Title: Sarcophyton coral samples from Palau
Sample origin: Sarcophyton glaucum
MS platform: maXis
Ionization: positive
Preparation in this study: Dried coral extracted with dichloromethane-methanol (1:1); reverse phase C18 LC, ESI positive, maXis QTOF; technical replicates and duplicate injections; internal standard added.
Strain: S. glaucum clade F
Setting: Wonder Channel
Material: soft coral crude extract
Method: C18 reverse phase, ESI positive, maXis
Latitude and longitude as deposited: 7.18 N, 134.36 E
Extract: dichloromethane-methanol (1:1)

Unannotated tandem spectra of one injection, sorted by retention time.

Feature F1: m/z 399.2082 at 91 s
[115.935, 1]
[339.184, 14]
[340.187, 3]
[341.166, 1]
[341.192, 1]
[399.208, 100]

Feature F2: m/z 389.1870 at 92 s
[95.058, 6]
[121.041, 6]
[147.061, 5]
[155.065, 8]
[157.080, 7]
[159.100, 6]
[171.097, 7]
[190.042, 7]
[217.070, 7]
[219.085, 9]
[225.110, 6]
[261.103, 6]
[284.163, 6]
[299.159, 6]
[313.172, 13]
[329.127, 100]
[330.129, 20]
[331.126, 5]
[343.182, 7]
[345.207, 6]
[355.181, 11]
[356.185, 6]
[357.156, 11]
[369.158, 13]
[371.177, 15]
[387.172, 20]
[387.205, 25]
[389.189, 66]

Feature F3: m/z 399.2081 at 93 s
[115.934, 1]
[339.185, 11]
[340.188, 3]
[341.164, 1]
[399.208, 100]

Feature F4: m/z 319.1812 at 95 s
[105.044, 59]
[107.061, 38]
[119.061, 71]
[131.062, 64]
[133.079, 81]
[135.058, 55]
[137.074, 41]
[143.064, 90]
[145.080, 83]
[149.075, 47]
[155.065, 57]
[157.081, 77]
[159.061, 38]
[159.096, 58]
[161.076, 78]
[169.081, 50]
[171.097, 64]
[175.093, 40]
[181.083, 75]
[183.099, 39]
[185.078, 38]
[187.094, 89]
[195.100, 63]
[197.116, 47]
[213.148, 37]
[223.133, 62]
[241.145, 70]
[259.156, 100]

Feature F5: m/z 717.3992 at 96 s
[341.163, 10]
[355.180, 17]
[356.182, 4]
[385.156, 5]
[387.173, 5]
[387.207, 20]
[388.212, 4]
[399.208, 100]
[400.211, 25]

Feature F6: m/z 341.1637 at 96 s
[105.043, 2]
[106.048, 1]
[107.058, 1]
[119.062, 2]
[122.074, 2]
[133.078, 2]
[147.061, 2]
[147.092, 2]
[148.092, 2]
[149.076, 1]
[153.106, 1]
[159.097, 2]
[161.114, 2]
[177.140, 2]
[179.050, 2]
[187.054, 2]
[197.066, 1]
[228.159, 2]
[229.104, 1]
[230.177, 4]
[231.177, 2]
[234.136, 2]
[297.177, 2]
[313.167, 4]
[314.196, 2]
[323.152, 3]
[339.193, 3]
[341.164, 100]

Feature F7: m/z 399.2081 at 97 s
[105.043, 1]
[107.060, 2]
[115.933, 3]
[128.042, 1]
[133.079, 1]
[133.947, 2]
[141.047, 1]
[145.082, 2]
[161.075, 1]
[169.082, 1]
[171.097, 1]
[203.093, 1]
[214.123, 1]
[215.126, 1]
[229.908, 2]
[247.913, 1]
[257.139, 1]
[281.182, 1]
[339.184, 26]
[340.191, 3]
[341.123, 1]
[341.164, 5]
[342.170, 1]
[355.181, 1]
[356.194, 2]
[357.157, 1]
[357.199, 1]
[399.208, 100]

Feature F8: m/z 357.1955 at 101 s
[337.171, 5]
[339.184, 100]
[340.187, 18]
[355.180, 25]
[357.197, 47]

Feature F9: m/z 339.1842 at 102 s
[95.057, 27]
[119.063, 31]
[131.063, 29]
[153.061, 20]
[157.080, 20]
[159.097, 21]
[167.066, 20]
[172.103, 35]
[177.101, 20]
[189.026, 23]
[203.126, 21]
[220.046, 19]
[231.063, 24]
[241.065, 21]
[243.081, 22]
[291.113, 22]
[303.219, 20]
[323.146, 51]
[337.165, 19]
[339.182, 100]

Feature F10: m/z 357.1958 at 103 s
[159.097, 4]
[183.096, 5]
[339.185, 100]
[340.188, 14]
[355.179, 23]
[357.196, 67]

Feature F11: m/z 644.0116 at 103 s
[213.032, 5]
[288.917, 6]
[305.085, 5]
[313.131, 5]
[323.184, 6]
[325.205, 100]
[326.208, 20]
[327.221, 47]
[328.223, 19]
[329.127, 20]
[329.222, 6]
[331.141, 8]
[339.186, 30]
[340.186, 11]
[341.162, 48]
[341.199, 46]
[342.169, 17]
[342.208, 12]
[343.211, 9]
[345.227, 6]
[355.180, 7]
[357.199, 9]
[366.865, 5]
[387.099, 5]
[399.206, 5]
[602.024, 20]
[622.030, 8]
[644.010, 39]

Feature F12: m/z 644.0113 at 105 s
[323.189, 4]
[325.166, 4]
[325.206, 100]
[326.207, 20]
[327.174, 6]
[327.220, 50]
[328.225, 6]
[329.124, 11]
[329.239, 5]
[331.130, 4]
[339.184, 19]
[341.162, 43]
[341.198, 47]
[342.166, 12]
[342.199, 9]
[343.179, 8]
[343.214, 12]
[345.234, 5]
[357.199, 11]
[377.153, 4]
[387.171, 4]
[488.087, 4]
[582.010, 4]
[602.021, 13]
[644.012, 21]

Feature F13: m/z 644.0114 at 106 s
[249.097, 5]
[300.913, 5]
[323.189, 4]
[324.191, 4]
[325.204, 100]
[326.207, 24]
[327.220, 61]
[328.222, 14]
[339.185, 49]
[340.189, 13]
[341.164, 18]
[341.201, 46]
[342.171, 10]
[342.208, 16]
[343.183, 6]
[343.215, 12]
[345.229, 6]
[357.197, 4]
[359.212, 5]
[374.990, 4]
[517.995, 4]
[602.022, 25]
[622.029, 14]
[623.030, 4]
[644.013, 28]

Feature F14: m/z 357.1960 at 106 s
[119.062, 13]
[121.041, 6]
[131.063, 5]
[135.055, 6]
[143.063, 9]
[145.044, 9]
[145.079, 6]
[147.094, 5]
[155.062, 5]
[157.039, 6]
[157.081, 5]
[159.099, 7]
[161.075, 6]
[161.114, 6]
[169.080, 5]
[171.094, 11]
[199.130, 7]
[210.121, 8]
[253.188, 5]
[258.901, 8]
[259.828, 8]
[297.141, 6]
[313.197, 7]
[339.181, 76]
[340.188, 22]
[341.165, 13]
[355.180, 38]
[357.197, 100]

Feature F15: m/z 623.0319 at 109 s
[289.932, 5]
[331.945, 10]
[351.951, 7]
[353.948, 4]
[393.964, 18]
[395.961, 5]
[413.972, 13]
[415.969, 12]
[455.984, 16]
[457.979, 5]
[475.990, 19]
[477.986, 32]
[478.986, 4]
[540.004, 87]
[541.006, 11]
[558.015, 28]
[559.018, 4]
[623.032, 100]

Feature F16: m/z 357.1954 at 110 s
[95.059, 7]
[105.046, 7]
[119.062, 6]
[121.077, 6]
[131.061, 6]
[135.090, 6]
[137.074, 6]
[147.057, 6]
[147.095, 9]
[168.072, 6]
[177.070, 7]
[181.082, 5]
[183.053, 7]
[187.092, 8]
[189.074, 5]
[195.062, 5]
[195.099, 8]
[196.105, 7]
[198.087, 5]
[253.183, 5]
[313.174, 6]
[337.169, 6]
[339.188, 50]
[341.162, 12]
[355.139, 6]
[355.180, 45]
[355.216, 14]
[357.194, 100]

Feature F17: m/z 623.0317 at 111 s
[289.932, 6]
[291.929, 4]
[331.946, 10]
[351.953, 7]
[353.947, 4]
[373.957, 4]
[393.964, 21]
[413.971, 13]
[415.966, 12]
[455.983, 17]
[457.981, 5]
[475.990, 20]
[477.986, 34]
[478.984, 4]
[540.004, 84]
[541.007, 10]
[558.015, 30]
[559.019, 4]
[623.032, 100]

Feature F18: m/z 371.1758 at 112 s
[118.957, 10]
[119.060, 11]
[133.076, 12]
[147.095, 14]
[159.099, 9]
[171.096, 11]
[173.077, 11]
[185.117, 9]
[193.082, 9]
[195.098, 15]
[209.119, 14]
[223.134, 10]
[229.911, 12]
[247.920, 24]
[298.988, 10]
[311.937, 12]
[313.129, 9]
[315.147, 23]
[317.990, 12]
[353.167, 8]
[355.179, 33]
[355.943, 22]
[369.159, 25]
[371.175, 100]

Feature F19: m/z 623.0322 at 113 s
[269.925, 4]
[287.937, 4]
[289.932, 6]
[311.938, 4]
[329.947, 4]
[331.945, 9]
[351.953, 8]
[353.947, 4]
[393.965, 20]
[413.971, 11]
[415.967, 12]
[455.983, 16]
[457.980, 6]
[475.990, 20]
[477.986, 31]
[540.004, 82]
[541.007, 10]
[558.016, 27]
[623.032, 100]

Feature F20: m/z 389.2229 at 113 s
[105.044, 4]
[121.076, 3]
[157.078, 6]
[177.070, 68]
[178.073, 3]
[205.067, 6]
[207.083, 23]
[208.084, 4]
[219.086, 3]
[225.112, 3]
[283.133, 3]
[313.125, 4]
[327.217, 6]
[329.125, 8]
[331.142, 8]
[339.183, 57]
[340.185, 7]
[341.166, 5]
[341.197, 3]
[343.176, 4]
[357.157, 4]
[357.195, 31]
[358.200, 9]
[359.179, 5]
[369.157, 4]
[371.177, 7]
[387.171, 14]
[389.223, 100]

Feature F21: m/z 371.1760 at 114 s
[100.945, 10]
[105.044, 8]
[119.060, 12]
[133.077, 10]
[157.081, 11]
[169.084, 7]
[173.078, 11]
[175.054, 7]
[181.082, 9]
[185.113, 6]
[187.092, 8]
[195.101, 14]
[197.118, 14]
[225.154, 6]
[269.173, 6]
[270.962, 6]
[297.978, 11]
[332.926, 9]
[337.172, 6]
[355.182, 42]
[355.944, 9]
[369.158, 10]
[369.191, 12]
[371.176, 100]

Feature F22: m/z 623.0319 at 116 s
[125.968, 4]
[287.938, 4]
[289.933, 6]
[291.928, 4]
[329.949, 4]
[331.945, 10]
[351.954, 7]
[353.947, 4]
[373.959, 4]
[393.965, 18]
[395.960, 4]
[413.971, 13]
[415.967, 10]
[455.983, 17]
[457.980, 5]
[475.991, 20]
[477.986, 32]
[478.985, 4]
[540.004, 87]
[541.007, 10]
[558.015, 27]
[623.032, 100]

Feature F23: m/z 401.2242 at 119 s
[113.937, 1]
[115.937, 4]
[129.048, 1]
[133.947, 2]
[143.061, 1]
[145.081, 1]
[147.058, 1]
[151.960, 1]
[183.098, 1]
[197.112, 1]
[284.198, 1]
[305.092, 1]
[339.189, 3]
[341.201, 19]
[342.201, 2]
[345.168, 1]
[357.159, 1]
[359.172, 1]
[371.176, 1]
[399.168, 1]
[399.210, 3]
[401.223, 100]

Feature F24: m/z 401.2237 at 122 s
[107.063, 1]
[115.935, 4]
[133.078, 1]
[133.946, 1]
[135.094, 1]
[143.062, 1]
[147.060, 1]
[296.114, 1]
[337.976, 1]
[339.185, 5]
[340.189, 1]
[341.200, 18]
[342.207, 2]
[359.177, 1]
[395.954, 1]
[399.208, 9]
[401.223, 100]

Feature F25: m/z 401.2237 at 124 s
[115.936, 3]
[133.948, 2]
[197.116, 1]
[339.186, 7]
[340.189, 2]
[341.199, 12]
[399.207, 28]
[401.224, 100]

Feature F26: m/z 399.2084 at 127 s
[115.936, 1]
[339.184, 18]
[340.190, 3]
[341.196, 1]
[399.208, 100]

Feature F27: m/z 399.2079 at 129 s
[115.935, 2]
[133.948, 1]
[339.184, 19]
[340.188, 4]
[341.199, 1]
[399.208, 100]

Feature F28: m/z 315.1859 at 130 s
[93.043, 58]
[105.044, 94]
[107.060, 67]
[117.046, 39]
[119.061, 84]
[121.077, 51]
[131.062, 66]
[133.079, 92]
[143.064, 70]
[145.079, 100]
[147.096, 70]
[149.075, 54]
[155.065, 50]
[157.081, 84]
[159.061, 39]
[159.097, 77]
[169.082, 67]
[171.098, 53]
[173.113, 61]
[181.082, 38]
[183.099, 57]
[185.115, 39]
[187.094, 45]
[195.098, 38]
[197.116, 51]
[199.132, 39]
[209.117, 47]
[215.128, 47]

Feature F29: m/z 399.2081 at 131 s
[115.935, 3]
[133.947, 2]
[145.080, 1]
[157.080, 1]
[161.074, 1]
[173.074, 1]
[198.169, 2]
[339.185, 22]
[340.189, 4]
[341.199, 3]
[399.208, 100]

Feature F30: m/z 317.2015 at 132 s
[93.043, 55]
[105.044, 97]
[107.060, 89]
[119.062, 77]
[121.078, 75]
[131.064, 79]
[133.079, 100]
[135.058, 43]
[143.064, 69]
[145.079, 95]
[147.096, 96]
[155.065, 68]
[157.081, 94]
[159.060, 50]
[159.097, 81]
[163.093, 40]
[169.081, 56]
[171.098, 73]
[173.113, 53]
[183.100, 75]
[185.078, 41]
[185.114, 40]
[187.095, 41]
[197.115, 69]
[199.131, 48]
[209.117, 45]
[215.128, 53]
[227.128, 47]

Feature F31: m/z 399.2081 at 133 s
[105.043, 2]
[115.935, 3]
[121.041, 4]
[121.077, 3]
[133.948, 4]
[134.082, 3]
[135.092, 3]
[161.077, 4]
[177.110, 3]
[183.098, 3]
[188.903, 3]
[193.072, 3]
[215.132, 3]
[227.096, 4]
[311.113, 2]
[339.145, 8]
[339.184, 16]
[340.154, 3]
[340.189, 11]
[341.195, 8]
[343.138, 4]
[351.153, 3]
[357.194, 6]
[367.144, 17]
[369.159, 6]
[371.174, 6]
[397.178, 3]
[399.208, 100]

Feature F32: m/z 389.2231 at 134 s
[105.043, 2]
[119.060, 3]
[129.045, 3]
[133.077, 3]
[145.080, 3]
[173.074, 3]
[189.073, 3]
[321.178, 3]
[327.216, 3]
[337.169, 3]
[339.184, 60]
[340.188, 9]
[357.196, 22]
[358.197, 5]
[359.180, 3]
[371.176, 3]
[371.214, 5]
[387.167, 6]
[387.210, 11]
[389.222, 100]

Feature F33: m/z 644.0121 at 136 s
[291.108, 7]
[291.146, 5]
[294.271, 26]
[295.272, 5]
[323.184, 9]
[324.185, 5]
[325.205, 100]
[326.210, 26]
[327.221, 39]
[328.229, 19]
[329.126, 8]
[329.233, 8]
[339.149, 4]
[339.185, 29]
[340.188, 9]
[341.161, 21]
[341.203, 39]
[342.166, 5]
[342.204, 7]
[343.185, 6]
[343.220, 11]
[355.185, 11]
[357.197, 9]
[358.201, 6]
[373.185, 6]
[582.019, 7]
[602.022, 36]
[644.013, 36]

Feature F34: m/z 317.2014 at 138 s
[93.043, 57]
[105.044, 100]
[107.060, 82]
[117.046, 37]
[119.062, 84]
[121.077, 42]
[131.062, 71]
[133.079, 74]
[143.063, 65]
[145.079, 76]
[147.058, 40]
[147.095, 53]
[149.074, 55]
[157.081, 78]
[159.060, 53]
[159.097, 77]
[161.076, 54]
[169.082, 65]
[171.097, 57]
[173.114, 43]
[183.097, 40]
[185.115, 42]
[187.094, 47]
[197.116, 57]
[201.111, 42]
[213.149, 40]
[215.127, 38]
[253.181, 44]

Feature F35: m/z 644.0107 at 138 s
[245.056, 5]
[294.274, 6]
[295.145, 5]
[323.182, 8]
[325.204, 100]
[326.158, 4]
[326.208, 19]
[327.222, 59]
[328.222, 8]
[329.127, 11]
[339.185, 40]
[340.192, 21]
[341.160, 8]
[341.200, 56]
[342.166, 5]
[342.203, 11]
[343.144, 6]
[343.179, 6]
[345.157, 13]
[345.196, 6]
[345.235, 4]
[355.179, 10]
[382.179, 4]
[518.004, 7]
[602.026, 17]
[603.017, 5]
[622.032, 7]
[644.010, 28]

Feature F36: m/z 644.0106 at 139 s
[162.901, 5]
[294.267, 4]
[313.129, 4]
[323.134, 6]
[323.184, 4]
[325.204, 100]
[326.209, 26]
[327.221, 68]
[328.224, 24]
[329.196, 5]
[339.184, 30]
[340.186, 8]
[341.157, 6]
[341.201, 36]
[342.175, 4]
[342.204, 7]
[343.137, 4]
[345.159, 20]
[355.180, 10]
[481.131, 4]
[567.141, 5]
[602.018, 27]
[603.024, 4]
[622.031, 4]
[637.978, 4]
[644.016, 28]

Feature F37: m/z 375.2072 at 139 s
[81.042, 10]
[105.043, 20]
[119.061, 13]
[131.063, 30]
[135.060, 10]
[145.080, 30]
[156.073, 11]
[157.079, 9]
[161.077, 15]
[163.090, 13]
[168.076, 10]
[169.083, 12]
[171.099, 14]
[175.093, 10]
[189.074, 14]
[189.109, 11]
[201.113, 9]
[203.090, 22]
[209.113, 12]
[225.113, 10]
[297.132, 12]
[315.147, 10]
[339.181, 14]
[355.176, 15]
[357.195, 41]
[358.197, 10]
[373.191, 60]
[375.207, 100]

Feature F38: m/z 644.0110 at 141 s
[227.001, 5]
[318.988, 6]
[323.186, 6]
[325.205, 100]
[326.210, 21]
[327.220, 57]
[328.225, 15]
[339.187, 26]
[340.189, 10]
[341.161, 6]
[341.199, 34]
[342.199, 5]
[343.176, 17]
[343.217, 7]
[345.159, 6]
[353.170, 4]
[357.198, 5]
[371.173, 8]
[373.197, 5]
[389.223, 11]
[399.207, 6]
[457.139, 4]
[525.138, 4]
[558.012, 6]
[582.021, 7]
[602.023, 16]
[622.033, 4]
[644.010, 39]

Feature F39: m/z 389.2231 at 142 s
[339.184, 78]
[340.189, 12]
[341.194, 4]
[357.195, 37]
[358.199, 5]
[389.223, 100]

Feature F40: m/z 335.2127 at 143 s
[93.042, 63]
[105.044, 45]
[107.061, 66]
[119.061, 79]
[121.078, 59]
[131.063, 52]
[133.079, 81]
[145.080, 84]
[147.059, 53]
[147.095, 79]
[155.064, 46]
[157.081, 71]
[159.060, 47]
[159.096, 100]
[161.076, 70]
[163.092, 50]
[169.081, 48]
[171.097, 48]
[175.093, 49]
[183.099, 62]
[185.114, 44]
[187.095, 41]
[197.117, 70]
[201.111, 69]
[211.132, 53]
[215.128, 66]
[253.181, 57]
[299.190, 58]

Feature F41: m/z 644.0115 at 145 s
[232.065, 6]
[309.160, 6]
[311.137, 8]
[325.204, 100]
[326.208, 32]
[327.221, 75]
[328.222, 17]
[329.127, 10]
[331.146, 10]
[339.186, 37]
[340.186, 6]
[341.162, 10]
[341.201, 46]
[342.210, 7]
[343.181, 8]
[343.217, 13]
[355.174, 6]
[357.198, 8]
[358.199, 6]
[371.167, 7]
[373.185, 8]
[391.191, 6]
[397.010, 6]
[415.200, 8]
[431.198, 6]
[602.016, 30]
[622.027, 10]
[644.010, 44]

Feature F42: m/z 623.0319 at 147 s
[269.926, 4]
[289.932, 5]
[331.945, 9]
[351.952, 6]
[353.947, 4]
[373.957, 4]
[393.965, 20]
[413.972, 11]
[415.967, 10]
[455.983, 16]
[457.978, 5]
[475.990, 18]
[477.986, 29]
[540.004, 82]
[541.007, 8]
[558.016, 24]
[623.032, 100]

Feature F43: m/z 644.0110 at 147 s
[275.150, 6]
[309.119, 7]
[309.159, 6]
[313.136, 9]
[315.147, 8]
[323.191, 5]
[325.206, 100]
[326.207, 36]
[327.221, 88]
[328.223, 21]
[329.136, 9]
[337.178, 6]
[339.186, 39]
[340.186, 16]
[341.168, 13]
[341.201, 65]
[342.205, 10]
[343.215, 21]
[357.196, 11]
[361.233, 7]
[372.197, 7]
[375.211, 6]
[387.205, 6]
[521.612, 6]
[602.024, 23]
[622.037, 8]
[639.972, 7]
[644.013, 72]

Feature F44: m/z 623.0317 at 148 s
[289.932, 6]
[290.917, 4]
[331.944, 10]
[351.953, 6]
[353.948, 4]
[393.965, 19]
[395.960, 4]
[413.972, 11]
[415.967, 11]
[455.983, 14]
[457.979, 5]
[475.990, 18]
[477.986, 32]
[540.004, 81]
[541.007, 9]
[558.016, 25]
[623.032, 100]

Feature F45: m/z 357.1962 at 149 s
[107.062, 4]
[119.062, 5]
[145.077, 5]
[157.078, 6]
[337.173, 8]
[339.185, 100]
[340.187, 17]
[341.197, 5]
[342.196, 4]
[355.180, 37]
[357.195, 71]

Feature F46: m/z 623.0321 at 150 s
[269.925, 4]
[289.932, 5]
[290.917, 3]
[331.944, 8]
[351.952, 6]
[353.949, 3]
[373.956, 4]
[393.964, 18]
[395.961, 3]
[413.972, 11]
[415.967, 10]
[455.983, 15]
[457.980, 5]
[475.991, 17]
[477.986, 32]
[540.004, 82]
[541.006, 10]
[558.015, 26]
[559.018, 4]
[623.032, 100]

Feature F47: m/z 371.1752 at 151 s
[119.059, 7]
[121.076, 9]
[131.063, 6]
[133.078, 6]
[143.064, 8]
[145.080, 9]
[147.094, 12]
[159.059, 7]
[161.078, 8]
[171.014, 9]
[173.039, 22]
[187.059, 6]
[201.109, 7]
[211.130, 5]
[225.110, 6]
[229.907, 6]
[257.100, 13]
[295.160, 6]
[299.186, 6]
[309.165, 5]
[337.170, 9]
[339.144, 6]
[353.161, 6]
[354.169, 8]
[355.175, 24]
[369.161, 18]
[369.315, 8]
[371.176, 100]

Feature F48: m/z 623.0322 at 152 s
[289.932, 6]
[290.916, 4]
[331.945, 11]
[351.954, 7]
[393.965, 20]
[413.972, 13]
[415.967, 10]
[455.984, 17]
[457.979, 5]
[475.990, 17]
[477.986, 31]
[478.985, 5]
[540.005, 81]
[541.008, 9]
[558.015, 28]
[623.032, 100]

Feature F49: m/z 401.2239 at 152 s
[113.939, 1]
[115.936, 3]
[117.048, 2]
[119.062, 4]
[129.047, 1]
[131.065, 1]
[133.950, 1]
[147.100, 2]
[150.108, 1]
[161.113, 2]
[169.080, 1]
[181.086, 1]
[185.114, 2]
[189.079, 1]
[327.154, 2]
[329.126, 2]
[339.146, 7]
[339.185, 5]
[341.201, 20]
[342.202, 4]
[355.138, 1]
[357.158, 2]
[357.194, 1]
[373.958, 1]
[385.195, 1]
[399.169, 7]
[399.207, 9]
[401.224, 100]

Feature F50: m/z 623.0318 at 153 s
[269.925, 4]
[289.932, 5]
[290.917, 4]
[291.928, 4]
[331.945, 11]
[333.941, 4]
[351.952, 8]
[353.949, 5]
[373.956, 4]
[393.965, 19]
[395.959, 4]
[413.972, 12]
[415.967, 12]
[455.984, 18]
[457.979, 5]
[475.990, 19]
[477.985, 34]
[540.004, 86]
[541.007, 10]
[558.016, 28]
[623.032, 100]

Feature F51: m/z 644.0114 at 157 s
[134.982, 5]
[174.004, 5]
[226.934, 6]
[297.136, 6]
[315.146, 5]
[317.177, 6]
[323.186, 7]
[325.205, 100]
[326.206, 29]
[327.222, 64]
[328.221, 10]
[329.124, 9]
[339.185, 33]
[340.187, 9]
[341.201, 37]
[342.204, 11]
[343.216, 16]
[344.220, 6]
[345.237, 7]
[355.182, 21]
[357.194, 8]
[371.172, 5]
[387.161, 5]
[389.217, 7]
[390.227, 6]
[602.017, 24]
[622.007, 7]
[644.008, 35]
